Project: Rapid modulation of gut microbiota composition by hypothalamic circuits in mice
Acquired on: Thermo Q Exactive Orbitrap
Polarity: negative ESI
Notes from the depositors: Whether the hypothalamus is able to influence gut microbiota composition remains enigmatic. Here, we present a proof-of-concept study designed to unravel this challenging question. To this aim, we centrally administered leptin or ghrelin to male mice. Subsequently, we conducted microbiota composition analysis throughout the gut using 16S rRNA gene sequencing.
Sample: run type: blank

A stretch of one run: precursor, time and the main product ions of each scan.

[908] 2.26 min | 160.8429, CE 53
94.1210:245 108.0353:271 148.9551:299 160.8437:1000

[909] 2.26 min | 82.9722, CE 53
52.3761:998 62.9124:932 78.3654:1000

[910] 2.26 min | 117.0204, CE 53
73.0296:516 83.9590:95 90.0110:125 99.9268:1000 117.0211:193

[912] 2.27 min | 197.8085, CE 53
61.9884:1000 68.0341:496 68.9958:426 162.8412:640

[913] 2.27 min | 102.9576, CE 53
59.0140:657 61.9883:1000 88.9653:587 91.9908:1000

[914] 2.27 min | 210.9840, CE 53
50.0141:824 52.0102:719 54.4124:697 62.6538:770 66.5989:760 91.9891:1000 94.5338:886

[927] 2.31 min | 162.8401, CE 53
61.9883:1000 91.9894:50 93.9844:42 162.8401:131

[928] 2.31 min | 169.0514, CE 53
52.0590:346 78.0939:475 83.0146:1000 85.0303:575

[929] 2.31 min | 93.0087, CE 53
64.0067:193 65.0146:570 65.9986:530 93.0102:1000

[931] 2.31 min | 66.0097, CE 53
50.2193:12 51.1347:14 58.4031:12 59.2486:13 63.8104:14 66.0098:1000

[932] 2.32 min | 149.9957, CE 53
91.9888:1000 91.9938:582 136.3945:438

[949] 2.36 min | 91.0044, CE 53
50.7317:776 55.2058:802 66.7450:1000 75.7070:846 77.6717:879

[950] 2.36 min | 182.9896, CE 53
68.9959:1000 112.9871:261

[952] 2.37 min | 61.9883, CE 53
61.9883:1000

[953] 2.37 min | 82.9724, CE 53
50.9238:825 55.5219:859 58.5105:934 59.9702:921 63.6188:1000 66.2440:811

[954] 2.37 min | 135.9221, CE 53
59.0447:61 61.9883:1000 91.9906:75

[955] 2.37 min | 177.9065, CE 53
61.9882:1000 62.0857:152 71.0143:164 78.0182:161 91.9917:208 125.8629:171 131.0956:185

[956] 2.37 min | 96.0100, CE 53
50.0034:589 57.1500:139 68.0141:1000 70.5607:156 96.0104:335

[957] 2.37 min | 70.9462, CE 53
60.1056:1000 61.6675:816 67.2538:852

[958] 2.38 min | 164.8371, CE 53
61.9884:1000 91.9907:435 109.9072:350 164.8380:459

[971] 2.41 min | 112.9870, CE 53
68.9959:1000

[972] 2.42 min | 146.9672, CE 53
61.9883:1000

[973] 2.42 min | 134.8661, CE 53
65.0145:110 66.0097:110 92.0262:316 99.9268:201 134.8670:1000

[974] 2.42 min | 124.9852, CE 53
59.7504:42 61.2223:45 61.9883:1000 73.8629:52 91.9929:79 96.9609:61 113.7853:47

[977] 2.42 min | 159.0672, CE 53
61.9883:337 74.0252:600 91.9912:1000 94.9141:386 99.1025:355 118.9151:323

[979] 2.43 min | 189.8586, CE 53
54.0624:205 61.9884:1000 77.0011:266 92.0141:244 104.0572:285 143.8661:312 161.8759:307 177.9712:306

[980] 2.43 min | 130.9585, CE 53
50.5187:803 61.7226:738 64.0029:774 66.6354:792 91.9929:841 115.8120:838 123.8340:1000

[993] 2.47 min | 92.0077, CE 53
50.6069:887 61.4384:875 85.2591:1000

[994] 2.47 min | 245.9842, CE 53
61.9883:1000

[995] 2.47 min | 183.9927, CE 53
59.9512:42 68.9958:1000 69.9992:561 91.9914:44 112.9875:108 113.9905:188

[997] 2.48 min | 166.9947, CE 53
66.7198:187 68.9960:1000 71.1621:207 78.5590:180 86.6936:318 91.9899:302 107.2811:261 110.1550:200 112.6132:186 141.1739:257
148.5830:215

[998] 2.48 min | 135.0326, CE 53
65.0146:318 66.0099:183 91.9926:455 92.0264:1000 99.9270:681 135.0327:631

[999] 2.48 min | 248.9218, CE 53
61.4023:183 65.6071:193 66.4070:201 66.4381:222 69.8473:197 70.7488:206 71.3224:224 77.3730:253 91.9912:358 92.5878:226
99.9267:1000 131.6814:238 145.9335:249

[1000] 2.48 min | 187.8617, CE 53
61.9884:1000 91.9892:283 95.8803:220 114.0038:326 141.8697:768 159.8794:364

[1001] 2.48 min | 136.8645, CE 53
53.0390:185 65.9986:472 91.9910:348 110.0256:231 136.8642:1000

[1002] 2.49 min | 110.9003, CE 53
50.3107:729 60.7076:790 74.2527:957 91.6641:878 100.6823:1000 101.8490:872

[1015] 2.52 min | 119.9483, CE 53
61.9883:1000

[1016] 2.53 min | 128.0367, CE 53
53.5747:83 63.7752:100 91.9893:127 108.6191:98 114.1789:107 128.0368:1000

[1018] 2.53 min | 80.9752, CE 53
61.2091:976 61.2446:994 68.3131:1000

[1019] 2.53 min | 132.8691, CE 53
68.9958:903 71.0141:226 93.0980:68 101.0622:78 112.9873:98 115.0051:265 125.8834:81 132.8693:1000

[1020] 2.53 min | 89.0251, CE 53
55.1657:101 57.4437:106 58.6259:105 74.6083:117 84.5018:129 89.0251:1000

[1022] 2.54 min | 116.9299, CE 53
73.0297:503 91.9934:137 99.9268:1000 116.9301:370

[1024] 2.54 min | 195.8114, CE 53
61.9883:618 90.8905:529 91.9915:799 137.0437:433 160.8436:1000 195.8128:619

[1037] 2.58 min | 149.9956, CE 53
85.8905:193 106.0059:386 147.8609:195 149.9954:1000

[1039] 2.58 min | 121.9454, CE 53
61.9884:1000

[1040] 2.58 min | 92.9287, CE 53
65.0146:660 65.9986:209 78.9861:218 92.9291:1000

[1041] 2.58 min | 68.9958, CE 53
51.1455:953 60.1023:1000 64.3502:924

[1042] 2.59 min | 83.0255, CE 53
55.8381:89 60.0834:106 62.2242:95 72.5916:102 78.4231:98 83.0257:1000

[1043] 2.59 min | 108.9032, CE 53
55.1234:700 64.9509:1000

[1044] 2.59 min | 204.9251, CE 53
61.9883:1000 79.9579:85 85.0918:81 91.9897:109

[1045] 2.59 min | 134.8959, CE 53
65.0147:487 91.9937:390 92.0264:733 99.9271:688 134.8961:1000
